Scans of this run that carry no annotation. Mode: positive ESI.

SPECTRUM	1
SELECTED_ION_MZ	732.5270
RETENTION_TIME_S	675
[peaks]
- 117.0945 1000
- 482.3137 944
- 453.2931 938
- 706.4823 902
- 424.2710 803
- 438.2872 800
- 175.1358 799
- 709.4665 798
- 467.3083 784
- 409.2671 757
- 679.4558 753
- 447.2924 742
- 389.2512 717
- 511.3336 709
- 505.3316 675
- 395.2523 646
- 496.3297 646
- 706.8160 638
- 419.2610 629
- 651.4264 603
- 540.3545 596
- 563.3729 589
- 380.2462 578
- 621.4148 555
- 477.3025 536
- 706.1500 527
- 233.1761 489
- 482.8141 484
- 525.3515 483
- 366.2317 464
- 361.2188 446
- 593.3838 444
- 157.1254 441
- 402.2584 425
- 453.7946 423
- 467.8112 421

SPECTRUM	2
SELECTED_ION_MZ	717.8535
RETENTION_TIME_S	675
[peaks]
- 431.2799 1000
- 409.2674 995
- 467.3081 967
- 460.3004 958
- 716.1506 957
- 447.2908 916
- 117.0945 897
- 489.3214 895
- 438.2868 864
- 175.1357 797
- 505.3342 780
- 433.2763 759
- 402.2593 742
- 563.3743 710
- 621.4155 704
- 679.4566 704
- 380.2465 677
- 496.3282 667
- 665.4404 663
- 389.2527 652
- 491.3167 646
- 518.3421 608
- 547.3618 594
- 525.3527 570
- 375.2368 554
- 373.2386 552
- 549.3582 539
- 607.4013 530
- 157.1251 505
- 431.7817 484
- 186.1275 463
- 554.3712 458
- 496.8302 392
- 489.8239 391
- 233.1773 381
- 438.7899 380

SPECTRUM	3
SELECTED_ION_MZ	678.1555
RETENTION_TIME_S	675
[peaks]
- 674.6967 1000
- 674.9481 833
- 675.1984 587
- 447.2921 486
- 467.3091 395
- 389.2508 345
- 117.0940 341
- 409.2661 341
- 505.3329 328
- 438.2874 315
- 175.1351 297
- 563.3729 285
- 621.4161 274
- 675.4470 268
- 233.1765 242
- 380.2477 221
- 496.3288 218
- 525.3501 211
- 674.4464 209
- 351.2266 199
- 467.8111 161
- 438.7884 151
- 409.7671 150
- 371.2420 150
- 675.6970 142
- 186.1278 132
- 115.0780 132
- 554.3691 126
- 157.1247 120
- 622.4188 120
- 313.1996 118
- 663.9407 116
- 663.4415 116
- 496.8314 115
- 663.6876 111
- 331.2112 110

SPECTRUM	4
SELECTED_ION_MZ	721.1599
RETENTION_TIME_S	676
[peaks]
- 721.1611 1000
- 460.3031 52
- 489.3236 47
- 438.2890 45
- 447.2929 45
- 117.0945 45
- 679.4604 44
- 431.2810 44
- 402.2607 42
- 409.2684 40
- 496.3307 40
- 467.3094 40
- 491.3208 37
- 505.3354 37
- 389.2521 36
- 621.4173 36
- 433.2791 35
- 563.3779 34
- 665.4430 33
- 518.3441 33
- 175.1358 31
- 547.3624 31
- 607.4027 30
- 375.2377 30
- 549.3594 29
- 525.3498 28
- 496.8331 26
- 438.7924 25
- 380.2470 25
- 460.8036 24
- 157.1253 23
- 373.2392 23
- 233.1776 22
- 518.8442 21
- 99.0845 21
- 431.7833 20

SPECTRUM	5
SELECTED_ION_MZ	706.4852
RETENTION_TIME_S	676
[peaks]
- 706.4849 1000
- 687.1378 116
- 686.8032 115
- 438.2889 94
- 467.3097 92
- 447.2950 91
- 679.4598 81
- 505.3342 80
- 409.2695 78
- 496.3309 77
- 563.3757 74
- 687.4728 71
- 389.2519 67
- 621.4186 67
- 380.2477 66
- 117.0945 57
- 525.3522 54
- 496.8344 45
- 438.7910 44
- 554.3729 44
- 467.8120 43
- 175.1368 40
- 525.8532 37
- 186.1272 37
- 409.7701 35
- 351.2263 33
- 680.4636 32
- 313.2016 30
- 233.1769 29
- 622.4229 27
- 380.7487 26
- 583.3955 26
- 157.1246 25
- 99.0846 25
- 157.1079 25
- 371.2427 25

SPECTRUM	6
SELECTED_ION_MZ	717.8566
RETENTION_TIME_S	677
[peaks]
- 460.3041 1000
- 447.2946 985
- 431.2809 979
- 438.2893 933
- 467.3100 914
- 505.3355 911
- 679.4600 907
- 117.0947 897
- 433.2777 862
- 489.3239 840
- 496.3319 830
- 409.2686 808
- 518.3453 765
- 402.2617 762
- 621.4178 756
- 665.4457 737
- 175.1364 718
- 563.3751 682
- 491.3192 680
- 389.2522 658
- 607.4028 644
- 547.3641 626
- 525.3495 596
- 375.2360 588
- 460.8059 564
- 716.1554 517
- 549.3596 516
- 157.1253 510
- 438.7926 509
- 380.2481 489
- 186.1270 477
- 554.3741 460
- 467.8123 450
- 373.2413 438
- 576.3864 435
- 431.7848 418

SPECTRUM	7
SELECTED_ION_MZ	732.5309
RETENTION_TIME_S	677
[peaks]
- 706.4840 1000
- 706.8198 888
- 706.1497 568
- 117.0948 426
- 707.1521 387
- 511.3352 379
- 175.1358 378
- 505.3349 368
- 679.4576 365
- 453.2946 358
- 424.2734 358
- 438.2913 339
- 467.3096 331
- 447.2953 329
- 482.3166 326
- 540.3560 320
- 419.2617 316
- 409.2693 310
- 496.3298 288
- 621.4189 288
- 389.2518 287
- 395.2536 271
- 709.4705 267
- 651.4289 265
- 569.3759 264
- 563.3787 262
- 380.2466 257
- 477.3040 250
- 482.8169 222
- 525.3516 211
- 489.3222 209
- 535.3455 206
- 361.2221 205
- 431.2801 203
- 99.0839 202
- 186.1283 196

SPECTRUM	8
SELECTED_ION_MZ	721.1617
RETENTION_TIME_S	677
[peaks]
- 721.1625 1000
- 460.3039 50
- 489.3235 47
- 447.2946 45
- 438.2916 42
- 679.4611 42
- 431.2824 42
- 433.2790 41
- 409.2709 41
- 117.0951 40
- 505.3361 40
- 467.3101 39
- 665.4459 38
- 563.3765 37
- 402.2613 37
- 496.3327 36
- 518.3457 36
- 621.4189 35
- 491.3204 31
- 607.4031 31
- 389.2525 31
- 549.3624 29
- 175.1368 28
- 375.2386 27
- 380.2491 26
- 525.3546 26
- 547.3651 26
- 460.8054 24
- 157.1259 24
- 373.2408 23
- 518.8475 22
- 489.8264 21
- 438.7925 20
- 496.8335 20
- 554.3746 19
- 99.0846 19

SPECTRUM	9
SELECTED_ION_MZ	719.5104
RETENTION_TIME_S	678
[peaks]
- 117.0953 1000
- 679.4631 913
- 447.2943 888
- 460.3040 863
- 505.3368 848
- 431.2817 843
- 438.2910 840
- 665.4442 811
- 409.2699 795
- 467.3110 758
- 621.4210 735
- 433.2799 733
- 563.3787 724
- 489.3230 696
- 389.2534 673
- 175.1368 669
- 496.3337 610
- 402.2630 591
- 549.3629 577
- 375.2381 568
- 518.3454 563
- 607.4025 562
- 491.3217 561
- 380.2497 554
- 233.1784 504
- 373.2413 499
- 525.3530 497
- 157.1261 479
- 186.1283 468
- 431.7841 410
- 716.4911 406
- 547.3644 402
- 489.8269 394
- 467.8134 376
- 496.8326 376
- 99.0844 369

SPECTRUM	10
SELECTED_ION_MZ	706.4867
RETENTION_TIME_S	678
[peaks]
- 706.4869 1000
- 438.2909 83
- 447.2948 79
- 467.3114 79
- 679.4625 78
- 505.3372 71
- 496.3322 69
- 409.2700 64
- 389.2538 63
- 621.4199 63
- 563.3778 59
- 117.0954 56
- 380.2488 53
- 687.1394 52
- 525.3547 51
- 686.8060 44
- 438.7920 43
- 467.8136 39
- 496.8338 38
- 554.3740 37
- 175.1371 35
- 409.7709 34
- 186.1277 33
- 351.2286 32
- 680.4648 32
- 525.8545 30
- 371.2430 28
- 687.4739 27
- 554.8751 25
- 583.3968 25
- 233.1784 24
- 313.2010 23
- 622.4229 23
- 157.1078 21
- 448.2983 20
- 157.1255 20

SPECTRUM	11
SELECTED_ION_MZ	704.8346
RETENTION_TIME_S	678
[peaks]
- 701.8155 1000
- 701.4803 688
- 679.4615 598
- 702.1493 598
- 447.2949 596
- 438.2906 579
- 505.3358 536
- 467.3119 508
- 621.4187 500
- 563.3776 430
- 409.2706 409
- 389.2527 400
- 117.0952 400
- 496.3328 383
- 525.3527 338
- 175.1365 329
- 702.4832 307
- 380.2486 304
- 438.7927 256
- 496.8348 249
- 554.3755 246
- 687.1411 244
- 467.8138 230
- 686.8060 210
- 409.7718 208
- 233.1792 205
- 186.1279 204
- 680.4645 199
- 157.1252 197
- 525.8517 183
- 99.0848 180
- 583.3943 174
- 564.3820 169
- 380.7511 163
- 313.2011 161
- 351.2270 158

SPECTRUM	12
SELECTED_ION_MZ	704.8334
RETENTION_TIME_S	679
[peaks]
- 701.8135 1000
- 447.2943 882
- 505.3351 805
- 621.4192 765
- 467.3105 756
- 679.4604 752
- 438.2900 713
- 496.3323 688
- 563.3779 681
- 389.2525 645
- 409.2692 642
- 701.4796 613
- 702.1494 596
- 117.0950 563
- 525.3516 472
- 380.2480 450
- 175.1365 443
- 438.7925 366
- 496.8341 349
- 467.8142 346
- 680.4633 326
- 554.3735 310
- 702.4850 309
- 525.8541 302
- 409.7714 291
- 186.1276 291
- 351.2281 283
- 686.8022 277
- 313.2012 270
- 622.4227 261
- 233.1784 260
- 554.8748 258
- 157.1257 256
- 380.7500 244
- 506.3398 229
- 331.2116 227

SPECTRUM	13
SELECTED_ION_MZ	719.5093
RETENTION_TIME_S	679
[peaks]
- 117.0952 1000
- 447.2944 918
- 438.2908 842
- 431.2817 831
- 679.4599 802
- 460.3031 795
- 433.2792 791
- 505.3354 779
- 467.3123 777
- 665.4453 766
- 489.3245 740
- 621.4188 740
- 175.1369 735
- 518.3441 735
- 389.2533 709
- 409.2693 709
- 563.3785 706
- 607.4039 704
- 549.3621 614
- 496.3329 601
- 402.2610 600
- 525.3538 577
- 547.3636 574
- 491.3200 559
- 375.2376 522
- 157.1267 499
- 373.2394 484
- 380.2477 468
- 438.7916 421
- 431.7835 415
- 233.1779 396
- 467.8132 395
- 496.8356 394
- 99.0846 383
- 460.8044 378
- 518.8468 366

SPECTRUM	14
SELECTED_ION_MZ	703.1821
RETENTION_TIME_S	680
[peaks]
- 438.2901 1000
- 447.2942 905
- 467.3106 891
- 679.4610 860
- 409.2692 835
- 701.4796 810
- 505.3358 776
- 496.3317 768
- 621.4191 719
- 389.2534 660
- 563.3777 658
- 117.0950 620
- 525.3534 581
- 380.2487 530
- 496.8342 441
- 175.1369 440
- 467.8145 412
- 554.3730 412
- 438.7910 402
- 313.2017 329
- 351.2281 322
- 186.1274 306
- 409.7714 305
- 680.4640 302
- 371.2436 294
- 525.8548 278
- 233.1787 278
- 583.3945 264
- 331.2115 261
- 700.2178 238
- 506.3399 235
- 554.8762 234
- 157.1264 222
- 622.4209 221
- 380.7509 218
- 448.3005 217

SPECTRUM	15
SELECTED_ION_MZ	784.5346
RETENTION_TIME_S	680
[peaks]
- 784.5359 1000
- 117.0951 58
- 439.2800 49
- 175.1369 46
- 497.3207 45
- 526.3429 44
- 99.0846 41
- 447.2934 35
- 438.2888 35
- 555.3640 34
- 410.2596 34
- 468.3030 33
- 496.3304 33
- 467.3115 33
- 737.5010 33
- 409.2684 31
- 621.4159 31
- 563.3772 31
- 380.2482 31
- 157.1258 30
- 679.4620 29
- 233.1781 28
- 505.3318 27
- 739.4814 27
- 389.2527 26
- 584.3876 26
- 468.8036 26
- 613.4081 25
- 186.1283 24
- 391.2326 24
- 555.8654 23
- 497.8216 21
- 417.2661 21
- 446.2853 20
- 381.2392 20
- 554.3679 19

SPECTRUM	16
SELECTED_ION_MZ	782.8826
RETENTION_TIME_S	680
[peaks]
- 117.0952 1000
- 175.1363 818
- 468.3008 645
- 526.3438 621
- 438.2910 599
- 679.4637 594
- 99.0845 573
- 497.3237 554
- 410.2602 521
- 555.3632 521
- 737.5067 516
- 779.8657 507
- 157.1272 505
- 739.4859 494
- 439.2820 488
- 779.5276 487
- 621.4196 483
- 467.3099 473
- 409.2708 452
- 447.2947 425
- 380.2472 406
- 505.3329 389
- 496.3303 383
- 186.1272 361
- 584.3860 352
- 381.2399 344
- 389.2513 344
- 681.4479 342
- 233.1781 328
- 780.1991 324
- 115.0793 313
- 563.3749 299
- 525.3508 295
- 504.3282 293
- 468.8069 286
- 555.8652 283

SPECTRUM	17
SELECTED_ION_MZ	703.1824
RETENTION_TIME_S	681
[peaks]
- 447.2943 1000
- 438.2901 972
- 679.4595 968
- 467.3112 941
- 409.2693 864
- 621.4178 799
- 496.3323 773
- 505.3356 742
- 563.3774 732
- 389.2531 723
- 525.3528 607
- 117.0950 598
- 380.2485 549
- 701.4800 485
- 438.7915 473
- 496.8336 469
- 554.3748 427
- 175.1367 413
- 467.8138 402
- 680.4648 380
- 351.2280 353
- 525.8534 334
- 409.7702 332
- 186.1277 312
- 583.3936 306
- 313.2003 291
- 157.1256 287
- 622.4214 266
- 448.2990 264
- 700.2154 259
- 157.1074 243
- 371.2436 239
- 233.1776 236
- 380.7494 235
- 554.8757 231
- 331.2127 229

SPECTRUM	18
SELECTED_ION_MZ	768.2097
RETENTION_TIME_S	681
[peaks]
- 765.1879 1000
- 764.8538 681
- 765.5208 667
- 117.0946 626
- 175.1363 607
- 447.2937 561
- 721.1630 513
- 467.3091 460
- 737.5000 441
- 563.3778 440
- 533.3491 427
- 504.3302 416
- 562.3707 415
- 475.3080 408
- 505.3341 408
- 446.2862 404
- 679.4619 401
- 417.2655 396
- 157.1267 385
- 765.8560 372
- 438.2892 359
- 621.4188 356
- 525.3549 355
- 753.4949 353
- 409.2695 352
- 405.2465 344
- 389.2520 340
- 721.4984 338
- 720.8287 331
- 99.0845 319
- 496.3309 311
- 637.4130 307
- 115.0798 306
- 695.4515 282
- 388.2433 270
- 186.1280 266

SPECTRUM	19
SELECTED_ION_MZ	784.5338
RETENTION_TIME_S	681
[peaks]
- 784.5358 1000
- 467.3111 52
- 468.3016 49
- 117.0945 44
- 175.1362 44
- 439.2816 43
- 447.2935 43
- 497.3222 43
- 438.2889 42
- 526.3417 40
- 409.2691 38
- 679.4613 38
- 410.2590 36
- 505.3367 36
- 737.5010 36
- 621.4198 35
- 496.3304 33
- 739.4839 33
- 555.3632 32
- 157.1258 31
- 584.3867 30
- 99.0848 29
- 525.3503 29
- 389.2542 29
- 563.3781 29
- 381.2369 29
- 497.8235 29
- 526.8450 28
- 681.4368 27
- 613.4086 26
- 233.1771 26
- 391.2327 26
- 380.2480 24
- 115.0793 24
- 584.8859 24
- 186.1286 24

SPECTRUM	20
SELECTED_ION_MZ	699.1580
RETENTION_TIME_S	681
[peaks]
- 447.2939 1000
- 505.3357 946
- 563.3771 798
- 438.2905 791
- 117.0947 785
- 679.4615 722
- 409.2701 719
- 621.4185 694
- 389.2527 687
- 467.3112 676
- 175.1367 573
- 380.2480 527
- 496.3329 525
- 525.3532 491
- 467.8129 384
- 233.1784 369
- 186.1273 346
- 554.3743 341
- 157.1257 286
- 371.2451 282
- 438.7925 269
- 351.2285 265
- 115.0789 259
- 496.8333 253
- 331.2120 251
- 409.7703 249
- 313.2022 249
- 99.0846 248
- 680.4656 233
- 157.1084 216
- 583.3958 215
- 429.2854 211
- 506.3393 210
- 342.2231 198
- 622.4224 196
- 525.8531 188

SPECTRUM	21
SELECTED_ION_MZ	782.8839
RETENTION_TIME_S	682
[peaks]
- 117.0949 1000
- 175.1368 697
- 468.3003 690
- 555.3658 681
- 99.0846 668
- 737.5020 666
- 157.1260 652
- 439.2778 627
- 438.2899 611
- 447.2957 596
- 410.2621 581
- 467.3111 559
- 621.4182 549
- 739.4803 537
- 389.2539 525
- 526.3427 509
- 497.3213 508
- 233.1797 505
- 186.1283 493
- 505.3331 484
- 681.4417 482
- 409.2684 482
- 563.3762 474
- 779.5271 473
- 496.3285 460
- 679.4655 459
- 391.2320 439
- 555.8629 435
- 584.3822 427
- 525.3522 421
- 623.3998 420
- 115.0791 402
- 380.2487 402
- 526.8447 383
- 779.8604 381
- 449.2731 379

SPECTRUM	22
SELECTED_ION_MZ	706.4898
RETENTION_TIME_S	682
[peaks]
- 706.4899 1000
- 679.4645 71
- 438.2924 70
- 467.3128 68
- 447.2968 68
- 505.3383 63
- 409.2712 59
- 621.4221 56
- 496.3344 56
- 389.2548 54
- 563.3806 52
- 525.3547 44
- 380.2509 41
- 117.0957 38
- 467.8147 37
- 554.3758 33
- 496.8365 32
- 438.7936 31
- 175.1372 29
- 680.4679 29
- 409.7724 26
- 186.1288 25
- 351.2307 25
- 525.8577 25
- 371.2451 22
- 583.3965 22
- 313.2029 21
- 622.4250 20
- 157.1086 20
- 554.8781 20
- 331.2136 19
- 99.0850 18
- 380.7514 18
- 564.3845 18
- 233.1793 17
- 612.4183 16

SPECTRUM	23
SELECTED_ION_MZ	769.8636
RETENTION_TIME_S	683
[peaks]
- 769.8649 1000
- 504.3328 42
- 446.2899 40
- 447.2966 40
- 533.3543 38
- 117.0953 38
- 505.3379 38
- 417.2683 37
- 563.3801 36
- 157.1269 35
- 175.1369 34
- 475.3121 32
- 409.2719 32
- 467.3153 31
- 438.2934 31
- 621.4200 31
- 737.5017 31
- 562.3734 30
- 679.4698 29
- 475.8142 29
- 496.3343 28
- 405.2502 27
- 753.5021 27
- 695.4596 26
- 525.3561 26
- 463.2918 26
- 721.1630 25
- 99.0858 25
- 380.2518 25
- 389.2552 24
- 504.8336 23
- 388.2474 23
- 554.3752 22
- 533.8527 22
- 637.4161 21
- 706.4854 21

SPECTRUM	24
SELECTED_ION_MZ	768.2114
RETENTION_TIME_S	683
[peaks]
- 117.0948 1000
- 175.1371 897
- 765.1896 826
- 737.5080 781
- 447.2952 778
- 467.3111 750
- 679.4660 721
- 475.3098 713
- 389.2540 703
- 721.1625 652
- 533.3496 636
- 446.2895 630
- 505.3394 629
- 563.3792 623
- 764.8570 613
- 409.2715 608
- 496.3369 608
- 417.2686 602
- 438.2919 591
- 504.3342 585
- 621.4230 581
- 157.1266 578
- 753.5039 575
- 525.3574 572
- 591.3965 550
- 562.3749 547
- 695.4578 543
- 99.0845 532
- 765.5241 506
- 405.2467 499
- 720.8321 498
- 233.1800 493
- 463.2938 489
- 388.2483 471
- 347.2072 464
- 579.3747 448

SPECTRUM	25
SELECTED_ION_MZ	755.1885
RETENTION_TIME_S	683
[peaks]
- 755.1884 1000
- 706.4903 77
- 453.2975 60
- 482.3212 56
- 735.8403 55
- 447.2968 54
- 706.8215 53
- 706.1579 51
- 438.2921 51
- 117.0955 49
- 735.5046 48
- 737.5073 48
- 424.2781 46
- 511.3407 44
- 496.3330 42
- 467.3141 40
- 175.1373 40
- 540.3631 39
- 679.4652 39
- 505.3405 38
- 621.4247 38
- 99.0848 38
- 409.2727 36
- 395.2562 36
- 709.4734 35
- 569.3842 34
- 389.2560 33
- 563.3782 33
- 419.2632 33
- 477.3059 33
- 736.1743 31
- 157.1276 28
- 186.1286 26
- 233.1784 26
- 380.2508 26
- 535.3482 26

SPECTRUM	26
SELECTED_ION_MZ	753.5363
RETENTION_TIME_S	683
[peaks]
- 750.5160 1000
- 750.8501 677
- 750.1830 673
- 706.1540 413
- 706.4910 399
- 117.0954 365
- 751.1845 320
- 706.8228 312
- 482.3201 279
- 453.2985 245
- 447.2936 219
- 419.2655 219
- 709.4765 207
- 424.2741 207
- 175.1374 199
- 737.5050 192
- 438.2921 190
- 505.3411 186
- 389.2551 184
- 511.3405 181
- 157.1258 180
- 409.2699 168
- 395.2551 166
- 540.3613 163
- 563.3828 159
- 621.4232 158
- 477.3068 156
- 233.1796 155
- 735.8408 153
- 438.7916 152
- 679.4664 152
- 467.3150 142
- 735.5012 141
- 496.3347 134
- 569.3786 131
- 707.1620 127

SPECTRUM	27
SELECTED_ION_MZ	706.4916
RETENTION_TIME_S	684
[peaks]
- 706.4916 1000
- 679.4667 69
- 447.2981 68
- 467.3147 68
- 438.2932 67
- 621.4239 58
- 409.2731 57
- 496.3355 55
- 505.3400 54
- 563.3814 52
- 389.2564 48
- 525.3560 46
- 380.2515 42
- 117.0962 35
- 438.7953 31
- 554.3772 31
- 175.1376 30
- 467.8162 30
- 496.8378 29
- 525.8591 27
- 680.4709 27
- 409.7739 23
- 186.1294 23
- 583.3983 22
- 371.2462 22
- 351.2299 22
- 157.1085 20
- 622.4263 20
- 554.8795 20
- 313.2041 19
- 331.2147 19
- 233.1799 18
- 380.7527 18
- 157.1268 16
- 99.0853 15
- 506.3435 15

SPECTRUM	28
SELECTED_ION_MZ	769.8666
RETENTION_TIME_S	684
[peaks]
- 769.8668 1000
- 117.0962 44
- 505.3395 43
- 467.3133 42
- 475.3112 41
- 737.5080 39
- 417.2717 38
- 504.3345 38
- 533.3564 37
- 447.2971 35
- 438.2943 35
- 157.1267 35
- 409.2725 35
- 175.1382 34
- 446.2904 33
- 563.3810 33
- 389.2561 30
- 475.8183 30
- 562.3733 30
- 621.4221 30
- 388.2505 30
- 753.5009 29
- 679.4677 29
- 533.8549 28
- 99.0849 28
- 405.2525 26
- 380.2519 25
- 186.1297 24
- 460.3078 24
- 525.3567 24
- 695.4628 23
- 637.4177 23
- 463.2907 22
- 496.3347 22
- 482.3197 21
- 706.1589 21

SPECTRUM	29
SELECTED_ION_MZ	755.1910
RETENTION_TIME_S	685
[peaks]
- 755.1908 1000
- 706.4929 64
- 453.2995 56
- 482.3209 53
- 467.3147 50
- 706.1585 46
- 496.3352 46
- 511.3433 43
- 737.5085 43
- 438.2947 41
- 424.2781 41
- 706.8257 40
- 117.0959 39
- 679.4664 39
- 409.2737 37
- 395.2570 36
- 175.1377 35
- 389.2548 35
- 447.2973 35
- 709.4780 35
- 621.4222 33
- 419.2677 32
- 525.3588 31
- 540.3620 31
- 380.2521 30
- 505.3423 30
- 735.8384 29
- 563.3858 29
- 482.8221 29
- 366.2382 29
- 593.3922 27
- 453.8011 27
- 735.5087 27
- 477.3083 27
- 233.1805 26
- 99.0852 26

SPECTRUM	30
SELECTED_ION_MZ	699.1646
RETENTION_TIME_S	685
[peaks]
- 447.2976 1000
- 505.3405 885
- 679.4647 751
- 117.0960 745
- 621.4232 735
- 389.2560 719
- 438.2935 701
- 563.3817 686
- 409.2728 684
- 467.3156 658
- 175.1377 637
- 496.3366 567
- 380.2518 502
- 525.3570 423
- 157.1274 364
- 554.3781 317
- 233.1792 313
- 115.0797 300
- 99.0848 284
- 186.1294 282
- 496.8346 266
- 313.2036 263
- 680.4696 253
- 467.8147 251
- 331.2154 250
- 351.2321 250
- 438.7982 241
- 108.0911 226
- 87.0495 223
- 371.2433 222
- 564.3868 214
- 506.3435 212
- 583.3998 199
- 622.4276 197
- 157.1092 192
- 409.7740 191

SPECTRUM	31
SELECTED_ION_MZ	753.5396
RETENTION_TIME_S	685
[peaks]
- 750.5190 1000
- 706.4921 863
- 706.1589 712
- 750.8540 673
- 750.1858 630
- 117.0956 614
- 175.1381 534
- 706.8290 533
- 438.2920 524
- 453.2985 512
- 482.3215 489
- 447.2955 463
- 511.3403 457
- 679.4637 439
- 737.5043 433
- 621.4227 407
- 424.2763 394
- 709.4752 375
- 496.3368 362
- 563.3801 361
- 477.3088 359
- 419.2650 354
- 540.3597 351
- 751.1888 349
- 409.2705 344
- 157.1273 343
- 467.3136 341
- 389.2547 335
- 651.4360 325
- 395.2559 321
- 505.3393 321
- 569.3817 302
- 186.1290 287
- 233.1791 287
- 707.1605 284
- 380.2505 274

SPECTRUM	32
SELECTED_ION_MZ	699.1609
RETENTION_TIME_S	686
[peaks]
- 447.2962 1000
- 505.3364 882
- 438.2916 809
- 389.2543 781
- 117.0949 777
- 679.4622 774
- 467.3129 741
- 496.3337 682
- 563.3795 675
- 621.4207 675
- 409.2708 666
- 175.1369 574
- 380.2498 570
- 525.3546 485
- 233.1795 374
- 554.3768 343
- 438.7935 327
- 186.1281 294
- 157.1264 291
- 467.8136 276
- 351.2288 275
- 313.2019 263
- 371.2442 260
- 99.0849 260
- 583.3966 239
- 115.0796 239
- 429.2850 232
- 331.2119 227
- 87.0490 226
- 496.8361 224
- 157.1079 219
- 409.7730 218
- 680.4646 216
- 108.0905 199
- 448.2993 197
- 622.4270 196

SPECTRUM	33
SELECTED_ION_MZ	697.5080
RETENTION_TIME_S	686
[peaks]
- 447.2954 1000
- 409.2710 856
- 438.2916 826
- 505.3376 801
- 117.0955 781
- 467.3131 771
- 496.3338 763
- 175.1372 642
- 563.3787 633
- 389.2538 598
- 621.4201 572
- 679.4621 547
- 380.2487 537
- 525.3535 525
- 233.1783 401
- 467.8150 350
- 496.8358 326
- 186.1281 321
- 409.7718 320
- 554.3748 315
- 313.2029 288
- 157.1264 285
- 115.0791 283
- 438.7959 281
- 99.0852 268
- 108.0904 263
- 371.2450 252
- 351.2287 246
- 525.8573 235
- 157.1078 231
- 429.2868 231
- 331.2125 217
- 554.8787 207
- 583.3964 203
- 342.2236 203
- 87.0486 199

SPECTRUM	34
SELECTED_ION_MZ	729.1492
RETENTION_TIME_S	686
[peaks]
- 725.8356 1000
- 706.4883 945
- 706.1537 894
- 726.1705 733
- 725.5002 674
- 706.8232 671
- 707.1578 369
- 726.5035 368
- 707.4937 151
- 726.8367 149
- 727.1680 57
- 707.8279 55
- 117.0963 32
- 447.2955 29
- 175.1374 27
- 505.3369 27
- 711.4785 26
- 727.4755 25
- 711.2254 23
- 115.0788 22
- 496.3329 21

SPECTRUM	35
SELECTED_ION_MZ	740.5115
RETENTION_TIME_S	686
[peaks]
- 740.5119 1000
- 721.1656 210
- 720.8306 201
- 721.4973 112
- 721.8376 67
- 737.5026 67
- 438.2910 61
- 117.0955 59
- 175.1372 58
- 496.3340 57
- 460.3041 56
- 736.8407 53
- 679.4619 52
- 447.2954 50
- 409.2687 50
- 467.3118 49
- 433.2779 45
- 723.4892 44
- 525.3557 43
- 547.3682 43
- 505.3381 42
- 621.4257 42
- 431.2849 40
- 389.2528 40
- 489.3223 39
- 563.3798 39
- 373.2413 38
- 402.2626 38
- 157.1254 35
- 491.3229 35
- 518.3470 35
- 607.4053 34
- 665.4501 34
- 115.0794 33
- 496.8368 33
- 554.3759 30

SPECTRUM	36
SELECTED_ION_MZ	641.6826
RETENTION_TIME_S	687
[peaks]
- 641.6829 1000
- 525.3539 57
- 438.2913 56
- 467.3091 50
- 496.3281 49
- 409.2660 43
- 447.2884 43
- 505.3299 43
- 639.3948 40
- 563.3687 36
- 157.1245 35
- 554.3732 34
- 496.8278 32
- 512.3265 31
- 489.3199 30
- 467.8134 29
- 576.3839 29
- 117.0960 28
- 419.2686 28
- 547.3692 26
- 638.1778 26
- 468.3009 26
- 595.3748 26
- 402.2580 25
- 569.8876 25
- 407.2218 23
- 621.4119 23

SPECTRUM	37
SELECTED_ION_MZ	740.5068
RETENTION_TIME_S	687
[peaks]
- 740.5093 1000
- 721.1634 158
- 720.8290 153
- 721.4976 105
- 117.0945 65
- 737.4998 61
- 460.3041 58
- 723.4828 56
- 489.3222 56
- 438.2882 53
- 467.3110 52
- 431.2817 50
- 402.2618 49
- 409.2711 47
- 447.2952 47
- 621.4189 45
- 496.3302 44
- 518.3402 43
- 736.8377 41
- 721.8286 41
- 505.3329 40
- 175.1358 40
- 679.4605 40
- 389.2527 40
- 489.8252 38
- 491.3195 37
- 186.1283 37
- 433.2801 37
- 563.3782 37
- 380.2472 37
- 373.2408 35
- 665.4451 32
- 525.3549 31
- 607.4026 31
- 375.2363 31
- 547.3658 31

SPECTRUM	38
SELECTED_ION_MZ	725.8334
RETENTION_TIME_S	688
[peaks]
- 725.8333 1000
- 706.4863 727
- 706.1512 688
- 706.8191 434
- 707.1555 207
- 722.1638 181
- 722.4951 118
- 438.2910 103
- 447.2950 96
- 409.2682 86
- 679.4615 80
- 467.3108 80
- 496.3319 76
- 380.2485 71
- 621.4194 70
- 707.4864 68
- 721.8329 68
- 389.2529 67
- 505.3357 65
- 563.3766 61
- 438.7932 60
- 117.0942 60
- 525.3550 58
- 722.2285 57
- 467.8111 53
- 496.8349 48
- 175.1374 48
- 554.3743 46
- 583.3955 42
- 525.8550 36
- 680.4647 36
- 554.8748 34
- 409.7700 30
- 722.8333 30
- 115.0795 29
- 722.7258 29

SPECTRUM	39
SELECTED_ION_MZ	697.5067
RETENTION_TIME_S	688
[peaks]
- 447.2944 1000
- 438.2907 948
- 117.0946 946
- 505.3364 893
- 175.1371 817
- 467.3116 786
- 409.2701 762
- 496.3309 735
- 563.3770 723
- 389.2531 680
- 380.2480 629
- 525.3536 614
- 679.4612 603
- 438.7882 542
- 621.4183 497
- 233.1762 468
- 554.3774 444
- 409.7705 431
- 467.8125 423
- 496.8334 396
- 115.0792 378
- 313.2004 370
- 380.7499 367
- 186.1283 335
- 351.2267 333
- 157.1251 327
- 525.8535 311
- 371.2429 292
- 157.1063 271
- 99.0848 261
- 331.2108 246
- 564.3815 245
- 429.2841 220
- 108.0899 219
- 583.3945 218
- 678.2020 214

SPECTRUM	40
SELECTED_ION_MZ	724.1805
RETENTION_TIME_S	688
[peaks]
- 721.1617 1000
- 720.8263 684
- 721.4964 636
- 721.8306 324
- 706.4863 150
- 706.1522 143
- 722.1652 130
- 706.8196 69
- 722.4914 59
- 467.3102 32
- 679.4580 30
- 722.2285 29
- 409.2707 24
- 447.2942 24
- 563.3763 24
- 505.3354 24
- 438.2890 20

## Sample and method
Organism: Mus musculus
MS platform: impact
Study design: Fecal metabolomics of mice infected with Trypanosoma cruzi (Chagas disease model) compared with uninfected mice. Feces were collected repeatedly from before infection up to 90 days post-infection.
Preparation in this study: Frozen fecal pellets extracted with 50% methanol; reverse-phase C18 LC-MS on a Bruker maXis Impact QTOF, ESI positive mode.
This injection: infection phase: post; time: day 28 post-infection; extract: 50% methanol; latitude and longitude as deposited: 32.84 N, 117.26 W; health: Chagas disease (infected); treatment: Trypanosoma cruzi infection (CL+Luc); material: feces; method: LC-MS C18 positive ESI, maXis Impact
Tags: Chagas, fecal, Trypanosoma cruzi
MassIVE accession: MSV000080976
